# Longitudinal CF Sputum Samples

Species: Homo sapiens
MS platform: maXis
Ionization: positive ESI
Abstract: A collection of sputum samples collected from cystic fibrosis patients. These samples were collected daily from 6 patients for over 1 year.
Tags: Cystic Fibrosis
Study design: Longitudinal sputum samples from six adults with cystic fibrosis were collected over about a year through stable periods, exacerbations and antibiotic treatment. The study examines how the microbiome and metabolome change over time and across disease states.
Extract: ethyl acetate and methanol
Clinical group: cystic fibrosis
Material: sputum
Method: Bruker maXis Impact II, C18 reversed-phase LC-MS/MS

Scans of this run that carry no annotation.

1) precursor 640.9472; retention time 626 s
115.1155 (15), 125.0832 (18), 127.1164 (22), 173.1479 (27), 185.1428 (25), 191.1581 (19), 214.1543 (20), 215.1350 (16), 231.1909 (18), 249.2141 (15), 299.3019 (18), 301.7146 (20), 327.2382 (16), 417.3121 (18), 447.2872 (21), 541.4501 (19), 637.9522 (20), 640.9510 (100)

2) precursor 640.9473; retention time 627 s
115.1098 (7), 173.1488 (18), 231.1958 (8), 232.1978 (7), 243.1754 (8), 256.0813 (7), 310.3039 (6), 313.2708 (6), 373.3410 (5), 536.4135 (6), 555.4786 (5), 564.3493 (5), 578.4511 (6), 588.4519 (7), 593.5809 (6), 603.4194 (7), 619.6502 (7), 640.9426 (100)

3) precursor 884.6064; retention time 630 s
184.0697 (7), 491.3318 (1), 603.5579 (1), 679.4548 (1), 759.5229 (1), 761.5092 (1), 880.7121 (2), 882.1014 (2), 884.6040 (100)

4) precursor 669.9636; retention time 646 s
116.1144 (16), 117.0911 (9), 173.1514 (45), 185.1306 (13), 186.1163 (12), 195.0995 (12), 214.1462 (10), 231.1907 (15), 244.1691 (22), 255.2378 (13), 272.1935 (11), 274.2665 (10), 289.2305 (18), 339.3028 (10), 368.2464 (9), 369.2601 (12), 667.3656 (10), 669.9662 (100)

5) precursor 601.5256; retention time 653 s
207.1690 (4), 223.1317 (4), 240.2301 (4), 248.0122 (5), 248.0476 (5), 255.2290 (4), 264.2906 (6), 267.1110 (6), 279.2835 (5), 293.1674 (4), 415.2459 (4), 557.4981 (6), 599.4923 (4), 601.5231 (100)

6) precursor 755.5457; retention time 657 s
146.9831 (13), 184.0729 (100), 185.0737 (6), 337.2736 (17), 361.2701 (6), 476.3495 (5), 550.4922 (6), 551.5032 (5), 570.5150 (6), 571.4755 (23), 572.4750 (11), 611.5375 (12), 612.5458 (9), 613.5352 (6), 695.4608 (19), 696.4863 (7), 698.5135 (6), 755.5420 (16)

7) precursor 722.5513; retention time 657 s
120.9658 (3), 125.0018 (3), 164.0069 (7), 184.0727 (93), 185.0758 (12), 279.2672 (2), 337.2737 (3), 361.2736 (3), 540.4798 (2), 541.4771 (3), 581.4891 (2), 585.5256 (2), 664.4724 (4), 679.4650 (6), 680.4719 (5), 719.5702 (3), 720.5835 (2), 722.5544 (100)

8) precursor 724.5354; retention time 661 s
120.9638 (19), 146.9821 (16), 164.0076 (35), 184.0725 (75), 185.0746 (18), 279.2657 (13), 337.2714 (52), 339.2866 (14), 361.2693 (11), 523.4704 (29), 540.4756 (16), 545.4512 (22), 585.5251 (16), 664.4666 (16), 665.4656 (13), 669.4536 (21), 679.4715 (26), 722.5551 (100)

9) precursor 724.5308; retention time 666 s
146.9810 (36), 164.0078 (23), 184.0724 (74), 337.2736 (100), 338.2755 (21), 339.2891 (24), 361.2815 (15), 523.4745 (28), 540.4826 (26), 545.4506 (33), 559.5146 (14), 585.5287 (34), 664.4626 (35), 669.4497 (36), 679.4650 (37), 680.4599 (20), 722.5002 (38), 722.5490 (24)

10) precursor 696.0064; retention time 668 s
173.1538 (24), 175.1187 (8), 175.1369 (14), 184.0712 (100), 185.0756 (11), 185.1367 (9), 186.0808 (14), 231.1978 (28), 251.1830 (9), 272.7043 (9), 279.2599 (11), 301.2119 (10), 337.2709 (31), 364.2575 (11), 559.5048 (8), 638.4528 (24), 692.5629 (17), 693.5635 (13)

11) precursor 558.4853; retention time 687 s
211.1033 (7), 235.1359 (6), 310.1647 (6), 341.3003 (5), 471.2588 (5), 542.3702 (9), 558.4899 (100)

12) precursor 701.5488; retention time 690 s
124.9997 (2), 184.0721 (100), 189.1703 (2), 264.2659 (2), 266.2841 (3), 279.2662 (4), 337.2734 (25), 338.2867 (5), 339.2865 (10), 364.2633 (6), 420.2884 (2)

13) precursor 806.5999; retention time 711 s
86.0941 (4), 146.9785 (8), 180.0391 (4), 184.0735 (100), 184.1241 (7), 185.0726 (10), 221.0318 (4), 474.3594 (4), 585.5533 (4), 621.4764 (6), 625.5238 (7), 626.5159 (5), 746.5230 (5), 747.5118 (4), 748.5734 (4), 749.5052 (11), 786.5764 (4), 804.5887 (4)

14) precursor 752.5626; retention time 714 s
120.9646 (19), 146.9801 (100), 164.0089 (16), 173.1507 (20), 184.0727 (29), 337.2690 (16), 338.2832 (13), 363.2900 (14), 549.4849 (42), 551.4985 (32), 571.4671 (52), 572.4768 (31), 573.4877 (34), 695.4601 (56), 696.4610 (27), 697.4719 (38), 749.5544 (19), 752.5547 (12)

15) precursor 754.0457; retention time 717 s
146.9804 (100), 164.9930 (14), 173.1518 (9), 184.0740 (34), 337.2770 (11), 363.2891 (12), 549.4838 (14), 550.4875 (9), 551.5020 (34), 571.4714 (23), 572.4713 (8), 573.4827 (73), 574.4961 (13), 695.4656 (45), 696.4608 (17), 697.4748 (67), 698.4810 (20), 750.5485 (10)

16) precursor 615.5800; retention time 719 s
138.0516 (5), 221.1156 (4), 247.1221 (5), 283.2722 (6), 299.3037 (6), 309.1683 (5), 317.2118 (5), 327.1556 (4), 459.2944 (4), 473.4006 (5), 515.4047 (4), 536.5352 (5), 615.5834 (100)

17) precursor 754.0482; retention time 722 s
146.0001 (6), 146.9809 (100), 164.0049 (6), 173.1523 (7), 184.0728 (37), 363.2852 (10), 549.4872 (12), 550.4830 (7), 551.5020 (34), 552.5140 (14), 571.4671 (34), 572.4741 (10), 573.4844 (27), 574.4912 (9), 695.4635 (27), 696.4678 (11), 697.4788 (43), 698.4790 (11)

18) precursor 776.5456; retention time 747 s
146.9813 (26), 164.9894 (10), 184.0711 (100), 185.0819 (16), 186.0754 (9), 285.2509 (10), 299.0644 (8), 385.2668 (14), 575.5129 (11), 594.4554 (12), 597.4855 (28), 721.4731 (27), 733.5050 (9), 734.5407 (8), 772.5204 (9), 773.6320 (14), 774.5428 (21), 774.6226 (16)

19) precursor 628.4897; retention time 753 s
90.9775 (7), 181.0411 (7), 280.2669 (7), 284.2924 (9), 288.9645 (6), 319.1720 (6), 328.2737 (6), 329.1476 (6), 349.2964 (5), 354.3352 (5), 455.2052 (8), 560.4976 (100), 561.5009 (32), 562.4907 (12), 626.5155 (7)

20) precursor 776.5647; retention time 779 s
146.9814 (15), 184.0740 (100), 360.2534 (6), 385.2660 (8), 391.2217 (6), 522.2606 (6), 575.5141 (16), 597.4891 (37), 598.4832 (8), 721.4894 (18), 722.4655 (7), 733.5046 (8), 734.5137 (6), 761.5494 (7), 772.5259 (7), 772.6182 (7), 773.6360 (8), 774.5294 (14)

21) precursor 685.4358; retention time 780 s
155.1052 (1), 181.0842 (1), 184.0698 (1), 186.0683 (1), 197.0752 (1), 237.1130 (1), 496.2695 (1), 497.2700 (2), 549.5315 (1), 553.3277 (2), 605.4540 (1), 616.4951 (1), 665.4677 (2), 674.6801 (1), 681.3942 (1), 685.4371 (100)

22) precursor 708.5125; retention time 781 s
184.0714 (100), 184.1564 (4), 185.0760 (13), 278.1811 (4), 439.2171 (4), 495.2660 (26), 496.2704 (14), 551.3276 (45), 552.3339 (8), 553.3358 (5), 563.5515 (4), 607.3902 (42), 608.3909 (23), 609.4033 (8), 663.3965 (4), 663.4515 (33), 664.4493 (9), 706.5431 (8)

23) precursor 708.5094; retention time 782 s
184.0720 (76), 184.1041 (3), 185.0771 (6), 266.2511 (3), 439.2011 (4), 495.2656 (55), 496.2685 (19), 497.2716 (4), 551.3276 (100), 552.3317 (36), 552.5265 (2), 607.3900 (85), 608.3986 (21), 609.4097 (12), 663.4521 (67), 664.4535 (34), 665.4625 (11), 706.5390 (5)

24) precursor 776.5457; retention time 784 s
86.0936 (6), 111.0938 (8), 146.9818 (23), 184.0717 (100), 185.0750 (14), 194.9974 (7), 385.2797 (7), 442.3090 (7), 551.3292 (7), 575.5005 (12), 597.4805 (35), 598.4944 (8), 663.4501 (6), 721.4760 (35), 756.5441 (7), 772.6185 (9), 774.5356 (10), 776.5443 (8)

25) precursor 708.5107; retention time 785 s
184.0729 (51), 185.0760 (5), 439.2048 (13), 495.2655 (68), 496.2683 (26), 497.2765 (3), 551.3276 (100), 552.3312 (45), 553.3406 (8), 607.3889 (90), 607.4640 (3), 608.3931 (45), 609.3961 (9), 663.4512 (81), 664.4567 (38), 665.4608 (8), 666.4504 (2)

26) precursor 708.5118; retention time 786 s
184.0722 (76), 185.0743 (5), 383.1391 (2), 439.2032 (11), 440.2006 (3), 495.2645 (83), 496.2677 (26), 497.2658 (6), 551.3292 (100), 552.3337 (39), 553.3342 (3), 607.3903 (97), 608.3943 (42), 609.3961 (6), 663.4556 (71), 664.4539 (30), 665.4574 (9), 706.5303 (6)

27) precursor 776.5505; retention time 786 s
110.0692 (4), 113.0683 (4), 120.9625 (6), 146.9782 (25), 164.0071 (5), 184.0730 (100), 185.0761 (18), 385.2756 (11), 478.3187 (4), 575.4991 (9), 593.4564 (6), 597.4839 (14), 721.4752 (30), 731.4887 (6), 772.6144 (5), 773.6545 (4), 774.5397 (16), 776.5397 (5)

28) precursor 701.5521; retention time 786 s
124.9957 (4), 151.1495 (4), 176.1484 (4), 184.0740 (100), 185.0850 (5), 307.1080 (4), 311.2593 (4), 337.2748 (17), 338.2756 (9), 339.2792 (6), 364.2661 (6), 392.2431 (5), 402.1320 (5), 460.2913 (4), 563.5378 (9), 588.5408 (4), 682.5491 (5), 685.4387 (8)

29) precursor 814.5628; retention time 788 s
184.0723 (100), 185.0770 (14), 185.1381 (12), 207.9981 (58), 339.2930 (11), 474.3830 (7), 627.5269 (26), 753.5602 (7), 755.5115 (8), 756.5490 (9), 810.5931 (21), 811.5424 (9), 811.5980 (29), 811.6694 (12), 812.1160 (7), 812.5396 (34), 812.5947 (23), 814.5720 (27)

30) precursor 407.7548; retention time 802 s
86.0946 (17), 124.9991 (36), 163.0133 (41), 181.0294 (14), 184.0738 (33), 203.0204 (21), 239.2394 (20), 255.9973 (15), 331.2149 (25), 333.1584 (14), 335.1656 (100), 336.1688 (14), 337.1750 (23), 347.1802 (18), 353.1735 (36), 354.1948 (17), 355.1964 (87), 356.1902 (22)

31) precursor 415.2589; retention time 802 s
86.0998 (37), 95.0859 (26), 127.0001 (27), 163.0161 (57), 174.9833 (43), 179.0484 (27), 181.0216 (37), 190.9603 (30), 214.9398 (31), 312.0265 (61), 325.1435 (29), 327.1613 (30), 329.1750 (32), 331.2163 (27), 335.1671 (79), 339.2253 (67), 347.1816 (100), 365.2036 (50)

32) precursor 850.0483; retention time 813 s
81.9578 (9), 84.0400 (10), 84.0771 (9), 136.0726 (9), 200.1356 (10), 215.1457 (9), 223.1152 (9), 233.1423 (14), 275.0992 (9), 307.2076 (10), 360.9017 (8), 586.3472 (11), 648.7233 (11), 757.5444 (12), 775.6230 (11), 783.8879 (9), 807.9954 (100), 809.0005 (14)

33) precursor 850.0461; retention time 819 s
150.9358 (8), 283.0251 (7), 292.9583 (7), 314.6837 (8), 331.9277 (9), 448.8513 (7), 487.7998 (8), 589.1954 (6), 597.1844 (8), 646.7072 (6), 669.3571 (7), 703.2186 (9), 708.2878 (6), 738.1721 (7), 807.9949 (100), 809.0081 (21), 817.8456 (8), 850.0481 (11)

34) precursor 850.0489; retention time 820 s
140.0692 (7), 274.0897 (7), 418.9835 (6), 549.7510 (7), 606.0468 (11), 631.6915 (7), 646.7155 (6), 685.3027 (7), 710.5154 (7), 716.4241 (7), 723.1029 (11), 725.4119 (7), 731.8035 (7), 737.8176 (8), 768.7747 (11), 807.9998 (100), 809.0510 (8), 810.0258 (8)

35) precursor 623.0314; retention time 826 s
167.0528 (29), 184.9637 (28), 257.0956 (22), 289.9431 (21), 319.3691 (32), 344.7717 (25), 361.2095 (22), 399.8219 (24), 411.3544 (24), 414.9776 (25), 457.9876 (32), 472.9229 (25), 473.7426 (22), 477.9919 (92), 540.0072 (90), 558.0101 (33), 581.4694 (24), 623.0333 (100)

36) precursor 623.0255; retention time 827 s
201.1185 (22), 290.0037 (17), 291.9505 (21), 322.8869 (18), 324.8569 (21), 373.9694 (16), 380.3123 (16), 399.8526 (19), 404.9877 (29), 410.3330 (27), 411.4580 (20), 417.3696 (16), 540.0012 (100), 556.7518 (19), 558.0089 (20), 559.1630 (16), 560.0262 (16), 599.3359 (16)
